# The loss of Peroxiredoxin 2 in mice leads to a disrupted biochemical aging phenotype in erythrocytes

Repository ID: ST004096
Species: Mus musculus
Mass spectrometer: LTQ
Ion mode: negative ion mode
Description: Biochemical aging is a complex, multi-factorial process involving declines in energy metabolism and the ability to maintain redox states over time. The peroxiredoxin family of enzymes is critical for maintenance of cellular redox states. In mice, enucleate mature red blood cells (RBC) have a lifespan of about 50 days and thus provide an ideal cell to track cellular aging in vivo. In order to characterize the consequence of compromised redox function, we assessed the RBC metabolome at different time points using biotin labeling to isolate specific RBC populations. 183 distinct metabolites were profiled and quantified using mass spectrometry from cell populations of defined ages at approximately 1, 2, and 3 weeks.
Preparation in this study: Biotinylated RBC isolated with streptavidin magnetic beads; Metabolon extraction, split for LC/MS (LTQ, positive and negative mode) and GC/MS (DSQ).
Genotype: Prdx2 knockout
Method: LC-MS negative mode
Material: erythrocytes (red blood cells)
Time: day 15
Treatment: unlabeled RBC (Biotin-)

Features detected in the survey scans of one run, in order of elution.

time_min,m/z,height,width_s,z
5.83,734.9,3.8e3,3,-
5.83,615.9,3.8e3,3,-
5.83,536.5,3.0e3,4,-
5.83,866.7,2.8e3,7,-
5.84,749.6,6.8e3,16,-
5.84,821.5,6.6e3,4,-
5.84,605.5,5.2e3,4,-
5.84,387.4,2.8e3,3,-
5.85,353.4,1.0e4,21,-
5.85,231.2,1.0e4,6,-
5.85,846.4,9.9e3,5,-
5.85,226.2,6.7e3,5,-
5.85,829.8,6.3e3,8,-
5.85,723.6,5.1e3,5,-
5.85,491.3,3.6e3,4,-
5.85,197.3,1.1e4,9,-
5.85,731.6,1.1e4,8,-
5.85,663.7,9.1e3,3,-
5.85,564.6,8.9e3,15,-
5.85,415.2,8.5e3,3,-
5.85,565.7,7.0e3,15,-
5.85,767.5,6.3e3,7,-
5.85,476.7,5.5e3,4,-
5.85,335.4,4.0e3,4,-
5.85,337.4,3.9e3,2,-
5.85,739.8,3.8e3,4,-
5.85,452.5,3.2e3,4,-
5.86,257.3,1.2e4,16,-
5.86,750.5,1.0e4,3,-
5.86,396.8,9.9e3,3,-
5.86,248.3,8.2e3,13,-
5.86,504.8,7.1e3,4,-
5.86,275.2,5.1e3,10,-
5.86,676.8,5.0e3,6,-
5.86,665.9,4.8e3,4,-
5.86,705.8,4.4e3,8,-
5.86,426.5,4.3e3,3,-
5.86,623.7,3.7e3,7,-
5.86,495.4,3.2e3,5,-
5.86,110.2,3.0e3,5,-
5.86,774.8,1.4e4,11,-
5.86,322.4,4.8e3,4,-
5.86,563.8,4.3e3,4,-
5.86,427.2,3.5e3,4,-
5.86,583.8,3.2e3,4,-
5.86,567.9,3.1e3,4,-
5.86,537.9,3.0e3,4,-
5.86,914.8,3.0e3,4,-
5.87,420.5,1.1e4,10,-
5.87,399.1,1.1e4,9,-
5.87,292.7,7.3e3,4,-
5.87,394.5,6.3e3,3,-
5.87,720.4,5.7e3,4,-
5.87,439.4,5.6e3,11,-
5.87,709.7,5.5e3,5,-
5.87,825.5,4.9e3,8,-
5.87,370.6,4.8e3,9,-
5.87,644.5,4.6e3,4,-
5.87,863.3,4.6e3,4,-
5.87,890.8,4.5e3,3,-
5.87,260.1,4.1e3,20,-
5.87,610.5,4.1e3,3,-
5.87,868.5,3.6e3,4,-
5.87,655.2,3.6e3,3,-
5.88,645.7,1.3e4,5,-
5.88,807.6,1.2e4,2,-
5.88,400.3,8.2e3,8,-
5.88,174.1,7.3e3,10,-
5.88,606.2,7.2e3,6,-
5.88,679.5,5.7e3,4,-
5.88,391.2,4.5e3,5,-
5.88,328.6,1.4e4,6,-
5.88,870.3,1.0e4,4,-
5.88,819.5,7.3e3,2,-
5.88,464.4,3.7e3,2,-
5.88,503.7,3.3e3,4,-
5.88,424.4,2.8e3,2,-
5.88,597.0,2.6e3,4,-
5.89,148.2,1.1e4,38,-
5.89,793.9,1.1e4,6,-
5.89,127.2,1.0e4,55,-
5.89,775.6,9.4e3,2,-
5.89,823.2,7.7e3,2,-
5.89,507.3,6.4e3,3,-
5.89,520.5,5.4e3,4,-
5.89,288.6,5.3e3,7,-
5.89,482.5,5.1e3,4,-
5.89,355.3,5.1e3,3,-
5.89,414.9,5.1e3,3,-
5.89,715.6,4.7e3,9,-
5.89,639.5,4.6e3,5,-
5.89,376.3,4.5e3,9,-
5.89,531.6,3.2e3,2,-
5.90,524.4,1.1e4,2,-
5.90,543.0,7.1e3,2,-
5.90,766.2,7.1e3,5,-
5.90,428.7,3.1e3,3,-
5.90,388.3,2.9e3,3,-
5.91,786.5,9.4e3,7,1
5.91,829.5,8.5e3,2,-
5.91,126.2,6.9e3,19,-
5.91,824.3,6.5e3,6,-
5.91,724.5,4.5e3,8,-
5.91,508.7,4.3e3,5,-
5.91,413.5,4.1e3,3,-
5.91,913.8,4.1e3,4,-
5.91,889.5,8.8e3,6,-
5.91,420.1,8.4e3,3,-
5.91,907.4,8.2e3,2,1
5.91,393.2,6.8e3,3,-
5.91,378.2,6.2e3,3,-
5.91,680.0,5.7e3,3,-
5.91,449.6,5.2e3,9,-
5.91,411.9,5.2e3,4,-
5.91,411.1,5.0e3,2,-
5.91,651.8,4.8e3,6,-
5.91,321.5,4.7e3,14,-
5.91,906.0,3.5e3,3,-
5.91,878.4,3.2e3,7,-
5.91,216.2,3.2e3,4,-
5.91,496.7,2.5e3,2,-
5.92,462.4,1.3e4,3,-
5.92,392.3,9.7e3,3,-
5.92,463.5,7.5e3,9,-
5.92,846.6,7.4e3,3,-
5.92,421.4,7.0e3,11,-
5.92,379.3,6.5e3,7,-
5.92,354.5,6.0e3,4,-
5.92,868.2,5.3e3,7,-
5.92,668.4,5.3e3,4,-
5.92,342.5,5.0e3,4,-
5.92,335.6,3.2e3,4,-
5.92,621.7,1.4e4,16,-
5.92,828.4,1.2e4,4,-
5.92,616.6,1.1e4,3,-
5.92,787.4,9.1e3,6,-
5.92,806.5,5.9e3,14,-
5.92,438.4,5.8e3,7,-
5.92,535.6,4.0e3,2,-
5.92,349.4,2.5e3,4,-
5.93,505.6,1.1e4,3,-
5.93,327.1,9.5e3,6,-
5.93,692.6,8.6e3,12,-
5.93,606.6,8.1e3,18,-
5.93,363.3,6.2e3,13,-
5.93,695.4,5.7e3,8,-
5.93,140.3,4.7e3,13,-
5.93,385.4,4.2e3,3,-
5.93,442.3,4.0e3,3,-
5.94,102.2,1.3e4,56,-
5.94,872.3,1.1e4,5,-
5.94,354.9,1.1e4,4,-
5.94,506.7,1.0e4,10,-
5.94,251.3,9.9e3,6,-
5.94,841.8,7.2e3,5,-
5.94,701.6,5.5e3,8,-
5.94,680.8,4.1e3,3,-
5.95,397.6,1.1e4,9,-
5.95,710.2,5.8e3,7,-
5.95,688.5,4.2e3,5,-
5.95,492.7,3.9e3,6,-
5.95,424.5,3.5e3,4,-
5.95,683.0,3.1e3,3,-
5.95,655.7,2.8e3,2,-
5.95,518.6,1.2e4,14,-
5.95,619.7,1.1e4,4,-
5.95,368.4,1.1e4,5,-
5.95,374.5,7.6e3,9,-
5.95,606.0,4.3e3,2,-
5.95,433.4,3.7e3,5,-
5.96,888.8,1.0e4,4,-
5.96,707.1,9.3e3,10,-
5.96,902.6,7.8e3,4,-
5.96,142.3,7.2e3,2,-
5.96,348.4,7.1e3,14,-
5.96,394.0,5.2e3,3,-
5.96,428.8,5.0e3,3,-
5.96,384.3,4.0e3,3,-
5.96,494.5,3.1e3,4,-
5.96,470.5,2.9e3,6,-
5.96,627.4,2.7e3,5,-
5.96,306.3,2.4e3,2,-
5.97,817.6,1.1e4,5,-
5.97,212.2,1.1e4,11,-
5.97,721.4,8.9e3,4,-
5.97,111.2,8.3e3,6,-
5.97,821.5,8.2e3,5,-
5.97,443.4,8.1e3,6,-
5.97,194.3,6.2e3,9,-
5.97,854.9,6.1e3,5,-
5.97,901.4,5.6e3,4,-
5.97,356.3,5.5e3,5,-
5.97,674.8,4.7e3,6,-
5.97,676.6,4.6e3,3,-
5.97,537.4,4.4e3,3,-
5.97,378.5,4.4e3,6,-
5.97,422.6,4.2e3,3,-
5.97,247.1,3.5e3,6,-
5.97,868.6,3.5e3,6,-
5.97,720.7,1.1e4,6,-
